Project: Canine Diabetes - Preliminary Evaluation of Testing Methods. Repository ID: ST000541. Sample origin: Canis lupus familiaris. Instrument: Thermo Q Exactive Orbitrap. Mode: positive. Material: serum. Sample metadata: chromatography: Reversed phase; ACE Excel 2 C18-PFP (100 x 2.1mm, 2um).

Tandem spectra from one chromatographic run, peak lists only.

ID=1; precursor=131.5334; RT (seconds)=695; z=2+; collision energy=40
#1 (76.515 : 6)
#2 (85.521 : 5)
#3 (87.004 : 13)
#4 (88.004 : 60)
#5 (89.002 : 16)
#6 (97.010 : 100)
#7 (97.512 : 5)
#8 (98.007 : 28)
#9 (99.512 : 23)
#10 (100.510 : 6)
#11 (106.015 : 15)
#12 (108.517 : 11)
#13 (115.964 : 20)
#14 (116.972 : 8)
#15 (117.959 : 5)
#16 (133.975 : 17)

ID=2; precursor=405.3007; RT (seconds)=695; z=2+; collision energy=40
#1 (57.070 : 39)
#2 (59.049 : 62)
#3 (61.055 : 9)
#4 (80.073 : 9)
#5 (87.080 : 14)
#6 (89.060 : 100)
#7 (100.281 : 9)
#8 (101.096 : 11)
#9 (128.703 : 10)
#10 (133.086 : 12)
#11 (148.637 : 12)
#12 (237.085 : 9)
#13 (255.705 : 11)
#14 (370.961 : 11)
#15 (465.003 : 11)
#16 (522.104 : 10)
#17 (680.261 : 11)
#18 (692.028 : 12)

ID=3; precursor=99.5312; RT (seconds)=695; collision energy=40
#1 (55.055 : 69)
#2 (57.045 : 86)
#3 (72.044 : 91)
#4 (83.013 : 100)

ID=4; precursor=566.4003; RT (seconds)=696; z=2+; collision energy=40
#1 (89.060 : 100)
#2 (101.096 : 14)
#3 (120.851 : 8)
#4 (133.086 : 34)
#5 (145.122 : 17)
#6 (198.306 : 10)
#7 (217.573 : 9)
#8 (235.590 : 9)

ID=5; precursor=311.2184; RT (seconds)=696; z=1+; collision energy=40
#1 (101.910 : 3)
#2 (159.914 : 3)
#3 (197.194 : 3)
#4 (311.219 : 100)

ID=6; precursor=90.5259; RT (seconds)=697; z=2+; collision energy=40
#1 (55.427 : 94)
#2 (56.965 : 100)
#3 (73.045 : 86)
#4 (175.355 : 92)

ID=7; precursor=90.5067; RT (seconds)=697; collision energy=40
#1 (51.351 : 84)
#2 (55.282 : 83)
#3 (56.965 : 100)
#4 (60.417 : 97)

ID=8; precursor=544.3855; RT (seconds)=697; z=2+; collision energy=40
#1 (86.097 : 21)
#2 (87.044 : 8)
#3 (89.060 : 100)
#4 (90.063 : 5)
#5 (101.096 : 11)
#6 (103.075 : 6)
#7 (108.026 : 5)
#8 (116.987 : 5)
#9 (124.999 : 12)
#10 (133.085 : 22)
#11 (145.122 : 9)
#12 (177.112 : 12)
#13 (184.074 : 60)
#14 (281.153 : 5)
#15 (390.350 : 6)
#16 (551.191 : 5)
#17 (741.680 : 5)
#18 (755.876 : 6)

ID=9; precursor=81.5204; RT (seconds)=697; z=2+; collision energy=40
#1 (54.034 : 100)
#2 (58.789 : 24)
#3 (79.054 : 29)
#4 (94.012 : 22)
#5 (134.725 : 23)
#6 (160.726 : 26)

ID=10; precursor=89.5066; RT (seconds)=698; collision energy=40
#1 (55.054 : 28)
#2 (56.965 : 74)
#3 (72.045 : 71)
#4 (72.081 : 100)

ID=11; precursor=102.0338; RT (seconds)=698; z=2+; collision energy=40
#1 (56.965 : 59)
#2 (59.061 : 18)
#3 (60.045 : 100)
#4 (61.040 : 11)
#5 (67.510 : 25)
#6 (76.515 : 30)
#7 (79.018 : 19)
#8 (88.023 : 22)

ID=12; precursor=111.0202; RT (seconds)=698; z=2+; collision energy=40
#1 (56.965 : 8)
#2 (72.937 : 5)
#3 (76.515 : 19)
#4 (85.520 : 8)
#5 (87.004 : 78)
#6 (87.505 : 6)
#7 (88.004 : 66)
#8 (88.650 : 5)
#9 (92.083 : 7)
#10 (96.009 : 28)
#11 (97.010 : 100)
#12 (98.007 : 27)
#13 (106.015 : 14)
#14 (113.964 : 26)
#15 (115.964 : 35)
#16 (116.972 : 16)
#17 (131.974 : 16)
#18 (133.975 : 6)

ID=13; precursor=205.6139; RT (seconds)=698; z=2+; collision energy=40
#1 (54.157 : 27)
#2 (55.996 : 22)
#3 (56.965 : 100)
#4 (63.175 : 25)
#5 (109.310 : 25)
#6 (118.562 : 24)
#7 (172.867 : 24)
#8 (176.095 : 38)
#9 (185.101 : 53)

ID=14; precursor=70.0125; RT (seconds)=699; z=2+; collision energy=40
#1 (73.078 : 100)
#2 (92.083 : 89)
#3 (93.197 : 85)
#4 (102.855 : 85)
#5 (118.248 : 83)

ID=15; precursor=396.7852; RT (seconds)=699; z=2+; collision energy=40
#1 (59.049 : 100)
#2 (79.060 : 26)
#3 (83.454 : 27)
#4 (89.060 : 28)
#5 (114.045 : 26)
#6 (119.840 : 28)
#7 (131.640 : 24)
#8 (285.434 : 27)
#9 (474.573 : 30)
#10 (651.579 : 29)
#11 (779.379 : 29)

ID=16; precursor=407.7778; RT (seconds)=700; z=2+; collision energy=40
#1 (59.050 : 89)
#2 (98.294 : 77)
#3 (101.898 : 74)
#4 (103.855 : 76)
#5 (111.305 : 74)
#6 (114.074 : 71)
#7 (131.127 : 80)
#8 (135.166 : 74)
#9 (139.937 : 82)
#10 (173.314 : 73)
#11 (200.659 : 78)
#12 (231.227 : 79)
#13 (329.650 : 100)
#14 (440.313 : 73)
#15 (756.278 : 86)

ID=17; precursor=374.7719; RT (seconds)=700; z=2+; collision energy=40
#1 (54.992 : 78)
#2 (60.910 : 86)
#3 (76.971 : 100)
#4 (147.666 : 85)
#5 (226.638 : 95)
#6 (235.877 : 99)
#7 (297.753 : 92)
#8 (741.681 : 98)

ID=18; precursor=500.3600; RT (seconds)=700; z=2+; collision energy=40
#1 (73.028 : 5)
#2 (73.065 : 5)
#3 (87.044 : 7)
#4 (87.080 : 4)
#5 (89.060 : 100)
#6 (101.096 : 19)
#7 (103.076 : 5)
#8 (133.086 : 15)
#9 (145.122 : 15)
#10 (159.138 : 4)
#11 (170.839 : 4)
#12 (177.112 : 6)

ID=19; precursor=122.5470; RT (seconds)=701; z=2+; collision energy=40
#1 (56.965 : 77)
#2 (58.505 : 10)
#3 (67.510 : 35)
#4 (70.013 : 7)
#5 (76.515 : 37)
#6 (79.018 : 79)
#7 (85.521 : 5)
#8 (88.023 : 100)
#9 (88.525 : 5)
#10 (90.526 : 6)
#11 (97.029 : 9)
#12 (99.531 : 8)

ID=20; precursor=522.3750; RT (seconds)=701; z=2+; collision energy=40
#1 (86.097 : 7)
#2 (87.044 : 5)
#3 (89.060 : 100)
#4 (101.060 : 6)
#5 (101.096 : 17)
#6 (124.999 : 5)
#7 (133.086 : 19)
#8 (145.122 : 5)
#9 (159.138 : 4)
#10 (177.112 : 5)
#11 (184.073 : 25)
#12 (203.165 : 4)
#13 (276.650 : 5)
#14 (475.269 : 5)
#15 (804.673 : 5)

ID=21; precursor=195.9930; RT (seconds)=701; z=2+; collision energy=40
#1 (51.940 : 31)
#2 (62.859 : 19)
#3 (67.935 : 25)
#4 (68.943 : 27)
#5 (72.937 : 48)
#6 (75.609 : 25)
#7 (77.235 : 20)
#8 (102.948 : 42)
#9 (113.964 : 78)
#10 (121.947 : 23)
#11 (131.974 : 100)
#12 (143.976 : 25)
#13 (149.962 : 50)
#14 (155.975 : 51)
#15 (172.978 : 27)
#16 (178.990 : 35)
#17 (221.966 : 24)
#18 (238.407 : 24)

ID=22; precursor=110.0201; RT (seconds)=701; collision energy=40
#1 (72.937 : 5)
#2 (74.998 : 5)
#3 (87.004 : 100)
#4 (88.004 : 12)
#5 (96.009 : 23)
#6 (97.010 : 25)

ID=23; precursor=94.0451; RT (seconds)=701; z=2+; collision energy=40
#1 (59.521 : 17)
#2 (68.526 : 11)
#3 (71.029 : 100)
#4 (71.530 : 13)
#5 (72.028 : 5)
#6 (80.034 : 45)
#7 (80.535 : 7)
#8 (82.537 : 12)

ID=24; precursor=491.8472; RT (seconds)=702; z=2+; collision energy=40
#1 (68.333 : 8)
#2 (73.028 : 10)
#3 (74.154 : 8)
#4 (74.860 : 9)
#5 (76.609 : 10)
#6 (79.883 : 9)
#7 (81.147 : 8)
#8 (88.080 : 8)
#9 (89.059 : 100)
#10 (91.734 : 8)
#11 (113.037 : 9)
#12 (133.086 : 15)
#13 (144.967 : 9)
#14 (206.877 : 9)
#15 (288.850 : 11)
#16 (440.910 : 11)
#17 (511.112 : 10)
#18 (942.987 : 12)

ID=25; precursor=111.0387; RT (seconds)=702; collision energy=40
#1 (72.937 : 6)
#2 (77.013 : 4)
#3 (77.999 : 4)
#4 (87.004 : 96)
#5 (88.004 : 76)
#6 (89.002 : 7)
#7 (96.009 : 24)
#8 (97.009 : 100)
#9 (98.007 : 15)
#10 (106.015 : 15)

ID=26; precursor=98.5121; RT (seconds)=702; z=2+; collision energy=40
#1 (56.050 : 12)
#2 (56.965 : 19)
#3 (57.045 : 100)
#4 (57.053 : 19)
#5 (71.049 : 13)
#6 (72.044 : 23)
#7 (91.320 : 10)
#8 (95.876 : 11)
#9 (121.127 : 9)
#10 (170.256 : 9)

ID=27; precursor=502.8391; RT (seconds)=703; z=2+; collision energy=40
#1 (89.060 : 100)
#2 (101.096 : 50)
#3 (101.781 : 41)
#4 (239.090 : 43)
#5 (240.474 : 42)
#6 (301.648 : 58)
#7 (316.491 : 49)
#8 (534.459 : 49)
#9 (1003.560 : 65)

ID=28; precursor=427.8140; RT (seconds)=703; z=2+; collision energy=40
#1 (61.689 : 42)
#2 (70.649 : 41)
#3 (85.028 : 100)
#4 (89.060 : 47)
#5 (109.190 : 43)
#6 (111.377 : 40)
#7 (113.831 : 39)
#8 (160.275 : 39)
#9 (184.522 : 41)
#10 (226.040 : 44)
#11 (287.321 : 49)
#12 (333.178 : 43)
#13 (472.198 : 43)
#14 (554.519 : 46)
#15 (628.844 : 45)
#16 (734.274 : 47)
#17 (776.255 : 43)

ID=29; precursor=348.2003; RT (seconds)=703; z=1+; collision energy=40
#1 (59.014 : 51)
#2 (93.050 : 50)
#3 (104.052 : 54)
#4 (113.060 : 100)
#5 (194.864 : 48)
#6 (318.026 : 59)

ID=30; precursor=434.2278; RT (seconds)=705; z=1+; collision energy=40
#1 (59.049 : 47)
#2 (77.042 : 100)
#3 (89.060 : 61)
#4 (91.058 : 64)
#5 (97.899 : 40)
#6 (328.163 : 54)
